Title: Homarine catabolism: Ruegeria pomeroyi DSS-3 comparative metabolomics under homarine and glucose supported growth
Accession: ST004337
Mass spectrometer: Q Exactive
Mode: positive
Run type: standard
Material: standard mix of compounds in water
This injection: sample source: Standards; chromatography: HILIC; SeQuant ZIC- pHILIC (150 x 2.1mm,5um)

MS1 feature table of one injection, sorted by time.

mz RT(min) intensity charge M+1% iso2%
135.067 8.52 3.3e4 - - -
268.080 8.52 3.2e4 - - -
111.743 8.52 2.9e4 - - -
112.360 8.52 2.7e4 - - -
126.055 8.54 1.3e5 - - -
267.155 8.54 1.1e5 - - -
97.029 8.54 4.1e4 - - -
284.046 8.54 4.1e4 - - -
516.219 8.54 4.1e4 - - -
136.022 8.54 4.1e4 - - -
109.029 8.54 3.1e4 - - -
128.071 8.54 2.8e4 - - -
156.077 8.54 2.8e4 - - -
216.096 8.54 2.0e4 - - -
245.090 8.55 1.5e5 - - -
98.061 8.55 7.8e4 - - -
539.218 8.55 5.2e4 - - -
86.097 8.55 4.0e4 - - -
581.427 8.55 4.0e4 - - -
279.159 8.55 3.9e4 - - -
208.170 8.55 3.5e4 - - -
160.097 8.55 2.8e4 - - -
153.077 8.57 1.0e5 - - -
84.045 8.57 4.9e4 - - -
348.115 8.57 4.5e4 - - -
66.035 8.57 3.9e4 - - -
94.040 8.58 1.3e5 - - -
477.163 8.58 1.1e5 - - -
288.057 8.58 8.1e4 - - -
307.101 8.58 6.6e4 - - -
124.041 8.58 5.9e4 - - -
466.172 8.58 5.1e4 - - -
525.134 8.58 4.6e4 - - -
115.123 8.58 4.1e4 - - -
121.084 8.58 3.5e4 - - -
348.067 8.58 3.4e4 - - -
206.091 8.58 3.4e4 - - -
198.185 8.60 3.8e4 - - -
589.250 8.60 3.3e4 - - -
110.060 8.60 3.1e4 - - -
95.044 8.60 3.0e4 - - -
158.154 8.60 2.7e4 - - -
123.945 8.60 2.7e4 - - -
151.131 8.60 2.7e4 - - -
112.073 8.60 2.6e4 - - -
538.216 8.61 1.5e5 - - -
560.197 8.61 1.0e5 1 32 -
455.166 8.61 9.8e4 - - -
69.045 8.61 5.9e4 - - -
104.037 8.61 3.1e4 - - -
123.081 8.63 4.3e4 - - -
157.097 8.63 4.1e4 - - -
339.093 8.64 1.1e5 - - -
318.114 8.64 1.1e5 - - -
175.123 8.64 6.4e4 - - -
167.154 8.64 4.7e4 - - -
633.214 8.64 4.4e4 - - -
109.076 8.64 3.3e4 - - -
232.097 8.64 2.8e4 - - -
171.138 8.64 2.7e4 - - -
166.086 8.66 1.1e5 - - -
220.133 8.66 6.4e4 - - -
95.086 8.66 3.5e4 - - -
154.044 8.66 3.4e4 - - -
143.154 8.66 2.6e4 - - -
333.085 8.67 8.2e4 - - -
91.055 8.67 5.7e4 - - -
506.217 8.67 5.4e4 - - -
250.988 8.67 5.2e4 - - -
116.107 8.67 3.9e4 - - -
315.158 8.67 3.2e4 - - -
226.766 8.67 3.0e4 - - -
446.179 8.69 1.0e5 - - -
358.125 8.69 6.8e4 - - -
468.161 8.69 6.1e4 - - -
433.098 8.69 4.8e4 - - -
611.232 8.69 3.7e4 - - -
123.899 8.69 2.5e4 - - -
273.146 8.71 6.2e4 - - -
361.074 8.71 5.4e4 - - -
278.102 8.71 5.0e4 - - -
151.097 8.71 3.0e4 - - -
283.150 8.71 2.9e4 - - -
175.036 8.72 8.9e4 - - -
385.127 8.72 4.7e4 - - -
148.097 8.72 3.5e4 - - -
627.187 8.74 1.4e5 1 30 -
528.199 8.74 4.8e4 - - -
110.035 8.75 9.8e4 - - -
193.083 8.75 5.7e4 - - -
160.097 8.75 2.7e4 - - -
234.185 8.75 2.7e4 - - -
151.571 8.75 2.7e4 - - -
210.110 8.77 1.2e5 - - -
153.041 8.77 1.0e5 - - -
213.109 8.77 1.0e5 - - -
192.011 8.77 8.3e4 - - -
196.021 8.77 8.2e4 - - -
341.062 8.77 7.1e4 - - -
226.107 8.77 3.3e4 - - -
86.097 8.77 2.6e4 - - -
360.181 8.77 2.6e4 - - -
166.050 8.77 2.3e4 - - -
89.108 8.77 2.3e4 - - -
101.108 8.77 2.1e4 - - -
396.132 8.78 4.0e4 - - -
380.106 8.78 3.1e4 - - -
152.545 8.80 3.2e4 - - -
126.066 8.81 1.4e5 - - -
170.092 8.81 7.2e4 - - -
137.082 8.81 6.5e4 - - -
156.077 8.81 4.4e4 - - -
128.082 8.81 4.0e4 - - -
85.040 8.81 3.3e4 - - -
112.076 8.81 2.9e4 - - -
128.046 8.81 2.3e4 - - -
332.185 8.81 2.3e4 - - -
537.166 8.81 2.3e4 - - -
316.284 8.81 2.0e4 - - -
278.903 8.81 2.0e4 - - -
256.227 8.81 1.8e4 - - -
127.073 8.83 9.6e4 - - -
228.069 8.83 3.9e4 - - -
191.010 8.83 2.7e4 - - -
147.080 8.83 2.0e4 - - -
420.332 8.83 1.9e4 - - -
198.118 8.83 1.9e4 - - -
130.061 8.83 1.8e4 - - -
304.035 8.84 2.0e4 - - -
108.056 8.84 2.0e4 - - -
130.050 8.84 1.8e4 - - -
126.055 8.86 5.9e4 - - -
107.071 8.86 2.5e4 - - -
199.169 8.86 2.2e4 - - -
96.922 8.86 1.8e4 - - -
80.948 8.87 8.4e4 - - -
292.036 8.87 4.8e4 - - -
111.067 8.87 2.7e4 - - -
179.162 8.87 2.4e4 - - -
133.062 8.87 2.2e4 - - -
302.038 8.89 4.7e4 - - -
117.114 8.89 4.7e4 - - -
182.033 8.89 4.6e4 - - -
130.086 8.89 4.0e4 - - -
82.946 8.89 3.6e4 - - -
120.066 8.89 2.5e4 - - -
109.102 8.89 2.3e4 - - -
72.045 8.89 2.2e4 - - -
155.087 8.89 1.9e4 - - -
294.033 8.89 1.8e4 - - -
140.959 8.91 2.7e4 - - -
144.102 8.91 2.4e4 - - -
275.175 8.91 1.9e4 - - -
153.090 8.92 4.3e4 - - -
182.048 8.94 2.0e4 - - -
389.146 8.94 1.9e4 - - -
272.143 8.95 1.8e4 - - -
226.159 8.97 2.7e4 - - -
557.071 8.98 2.7e4 - - -
167.107 8.98 2.0e4 - - -
212.139 9.00 2.6e4 - - -
146.081 9.00 2.0e4 - - -
60.058 9.03 1.4e5 - - -
152.047 9.03 5.7e4 - - -
120.972 9.03 2.1e4 - - -
155.118 9.03 2.0e4 - - -
215.082 9.05 4.7e4 - - -
284.197 9.05 4.2e4 - - -
245.083 9.06 1.4e5 - - -
220.106 9.08 2.9e4 - - -
421.086 9.08 2.5e4 - - -
199.121 9.08 2.2e4 - - -
179.018 9.08 2.2e4 - - -
411.084 9.08 1.9e4 - - -
215.970 9.09 4.4e4 - - -
243.207 9.09 2.1e4 - - -
124.041 9.11 9.5e4 - - -
98.097 9.11 2.1e4 - - -
348.124 9.11 2.1e4 - - -
355.022 9.13 4.2e4 - - -
221.978 9.13 3.6e4 - - -
136.087 9.13 3.4e4 - - -
152.082 9.13 3.0e4 - - -
153.077 9.13 2.9e4 - - -
126.103 9.13 2.9e4 - - -
157.097 9.13 2.8e4 - - -
466.172 9.13 2.6e4 - - -
333.169 9.13 2.6e4 - - -
283.150 9.13 2.6e4 - - -
150.103 9.13 2.5e4 - - -
149.082 9.13 1.9e4 - - -
132.077 9.13 1.9e4 - - -
333.040 9.14 7.3e4 - - -
193.989 9.14 4.5e4 - - -
389.102 9.14 3.5e4 - - -
544.128 9.14 3.4e4 - - -
241.023 9.14 3.1e4 - - -
149.060 9.14 2.0e4 - - -
97.065 9.14 1.8e4 - - -
488.066 9.16 4.9e4 - - -
155.137 9.16 4.0e4 - - -
241.010 9.16 3.3e4 - - -
98.985 9.16 2.1e4 - - -
259.148 9.16 2.0e4 - - -
242.045 9.16 1.9e4 - - -
377.003 9.16 1.8e4 - - -
141.066 9.17 6.7e4 - - -
634.117 9.17 3.3e4 - - -
180.010 9.17 3.2e4 - - -
256.177 9.17 2.9e4 - - -
158.081 9.17 2.5e4 - - -
397.270 9.17 2.0e4 - - -
648.103 9.17 1.9e4 - - -
197.059 9.19 8.6e4 - - -
466.083 9.19 2.6e4 - - -
143.154 9.19 2.1e4 - - -
371.327 9.19 1.9e4 - - -
612.137 9.21 6.3e4 1 29 -
313.176 9.21 2.7e4 - - -
374.053 9.21 2.6e4 - - -
259.096 9.21 2.3e4 - - -
459.117 9.22 7.5e4 - - -
219.041 9.22 7.5e4 - - -
103.087 9.22 7.1e4 - - -
355.009 9.22 3.6e4 - - -
213.094 9.22 2.8e4 - - -
127.062 9.22 2.3e4 - - -
252.048 9.22 2.0e4 - - -
173.059 9.24 1.3e5 - - -
179.048 9.24 5.5e4 - - -
157.032 9.24 4.3e4 - - -
219.028 9.24 4.1e4 - - -
399.104 9.24 3.9e4 - - -
261.057 9.24 3.7e4 - - -
315.301 9.24 3.1e4 - - -
262.052 9.24 3.0e4 - - -
455.096 9.24 2.9e4 - - -
239.976 9.24 2.3e4 - - -
276.033 9.24 2.3e4 - - -
128.107 9.24 2.2e4 - - -
60.082 9.24 2.0e4 - - -
91.030 9.25 8.4e4 - - -
244.118 9.25 4.6e4 - - -
106.053 9.25 4.1e4 - - -
140.018 9.25 3.9e4 - - -
456.170 9.25 3.8e4 - - -
288.289 9.25 2.6e4 - - -
141.001 9.27 6.8e4 - - -
157.170 9.27 3.5e4 - - -
60.067 9.27 3.2e4 - - -
122.547 9.27 3.2e4 - - -
226.108 9.27 3.0e4 - - -
195.122 9.27 2.9e4 - - -
259.021 9.27 2.5e4 - - -
315.158 9.28 7.3e4 - - -
273.148 9.28 2.5e4 - - -
246.084 9.28 2.4e4 - - -
355.368 9.28 2.3e4 - - -
131.082 9.28 1.9e4 - - -
71.061 9.28 1.9e4 - - -
479.095 9.30 1.4e5 1 19 -
148.112 9.30 2.7e4 - - -
114.055 9.30 2.6e4 - - -
342.202 9.30 2.2e4 - - -
423.183 9.30 1.9e4 - - -
164.136 9.30 1.9e4 - - -
270.148 9.31 6.0e4 - - -
176.092 9.31 3.0e4 - - -
196.080 9.33 2.7e4 - - -
217.107 9.33 2.5e4 - - -
404.571 9.33 2.5e4 - - -
147.984 9.33 2.4e4 - - -
130.061 9.33 2.1e4 - - -
808.146 9.35 1.3e5 1 33 -
82.014 9.35 3.6e4 - - -
165.139 9.35 2.4e4 - - -
188.128 9.35 2.4e4 - - -
193.134 9.35 2.1e4 - - -
189.123 9.36 3.1e4 - - -
112.062 9.36 2.8e4 - - -
400.244 9.36 2.2e4 - - -
120.081 9.36 2.1e4 - - -
92.071 9.36 2.0e4 - - -
137.984 9.36 1.9e4 - - -
85.077 9.38 7.4e4 - - -
153.041 9.38 5.3e4 - - -
216.067 9.38 3.7e4 - - -
830.124 9.38 2.9e4 - - -
171.138 9.38 2.4e4 - - -
535.089 9.39 5.4e4 - - -
348.111 9.39 4.1e4 - - -
154.123 9.39 2.3e4 - - -
252.138 9.39 2.0e4 - - -
101.108 9.39 1.9e4 - - -
455.167 9.41 1.5e5 - - -
495.187 9.41 3.8e4 - - -
352.259 9.41 3.5e4 - - -
159.076 9.41 3.4e4 - - -
275.103 9.41 2.7e4 - - -
211.169 9.41 2.5e4 - - -
789.172 9.41 2.4e4 - - -
158.118 9.41 2.4e4 - - -
67.030 9.41 2.4e4 - - -
420.332 9.41 2.3e4 - - -
117.102 9.41 2.1e4 - - -
226.763 9.41 2.0e4 - - -
193.083 9.41 2.0e4 - - -
197.128 9.41 1.9e4 - - -
134.097 9.41 1.9e4 - - -
256.227 9.41 1.8e4 - - -
194.118 9.42 1.5e5 - - -
567.191 9.42 9.7e4 1 30 -
387.162 9.42 6.3e4 - - -
110.035 9.42 4.4e4 - - -
173.129 9.42 2.4e4 - - -
740.203 9.42 2.2e4 - - -
102.055 9.42 2.0e4 - - -
135.030 9.44 1.4e5 - - -
323.059 9.44 1.2e5 - - -
153.054 9.44 1.1e5 - - -
517.169 9.44 8.4e4 1 24 -
445.165 9.44 3.4e4 - - -
605.146 9.44 2.8e4 - - -
527.171 9.46 1.2e5 1 24 -
388.121 9.46 9.1e4 1 19 -
328.063 9.46 7.7e4 - - -
140.107 9.46 2.1e4 - - -
275.175 9.46 2.0e4 - - -
324.052 9.47 6.4e4 - - -
501.076 9.47 3.7e4 - - -
142.123 9.47 2.5e4 - - -
246.084 9.47 1.9e4 - - -
387.087 9.49 3.5e4 - - -
360.180 9.49 2.4e4 - - -
101.035 9.49 2.2e4 - - -
329.157 9.50 3.4e4 - - -
63.064 9.50 2.7e4 - - -
94.547 9.50 2.0e4 - - -
181.031 9.52 2.3e4 - - -
371.326 9.52 2.0e4 - - -
121.101 9.52 1.8e4 - - -
62.982 9.53 6.1e4 - - -
142.052 9.53 2.6e4 - - -
85.051 9.53 2.4e4 - - -
126.092 9.53 2.3e4 - - -
245.107 9.53 2.1e4 - - -
251.223 9.53 1.8e4 - - -
252.144 9.55 4.3e4 - - -
133.063 9.55 2.4e4 - - -
99.092 9.55 2.1e4 - - -
126.103 9.55 2.0e4 - - -
147.080 9.55 1.8e4 - - -
95.050 9.56 2.5e4 - - -
165.051 9.58 4.1e4 - - -
87.064 9.58 2.7e4 - - -
97.065 9.58 2.5e4 - - -
232.119 9.59 3.8e4 - - -
317.033 9.59 2.7e4 - - -
313.176 9.59 2.3e4 - - -
165.071 9.61 5.6e4 - - -
234.185 9.61 2.1e4 - - -
492.324 9.62 4.8e4 - - -
222.112 9.62 4.7e4 - - -
89.035 9.62 3.9e4 - - -
93.045 9.62 3.6e4 - - -
145.097 9.64 5.0e4 - - -
230.248 9.64 4.2e4 - - -
123.081 9.64 3.6e4 - - -
122.006 9.65 1.3e5 - - -
141.000 9.65 5.6e4 - - -
126.055 9.65 4.6e4 - - -
103.051 9.65 4.2e4 - - -
316.188 9.68 8.3e4 - - -
93.022 9.68 4.8e4 - - -
100.087 9.68 3.4e4 - - -
82.014 9.70 6.9e4 - - -
151.035 9.72 7.0e4 - - -
62.982 9.73 9.9e4 - - -
100.113 9.78 1.5e5 - - -
143.113 9.78 1.5e5 - - -
74.061 9.79 1.3e5 - - -
139.123 9.79 7.9e4 - - -
131.708 9.81 1.3e5 - - -
123.092 9.81 8.9e4 - - -
98.084 9.81 7.7e4 - - -
132.497 9.82 1.1e5 - - -
88.113 9.82 1.1e5 - - -
113.108 9.82 8.8e4 - - -
184.058 9.84 1.5e5 - - -
138.091 9.84 1.4e5 - - -
68.050 9.84 1.4e5 - - -
132.130 9.84 1.3e5 - - -
143.527 9.85 1.4e5 - - -
206.040 9.85 1.3e5 - - -
127.073 9.87 8.1e4 - - -
163.073 9.88 1.5e5 - - -
91.030 9.88 1.2e5 - - -
226.758 9.88 9.5e4 - - -
313.143 9.88 6.9e4 - - -
261.121 9.88 5.6e4 - - -
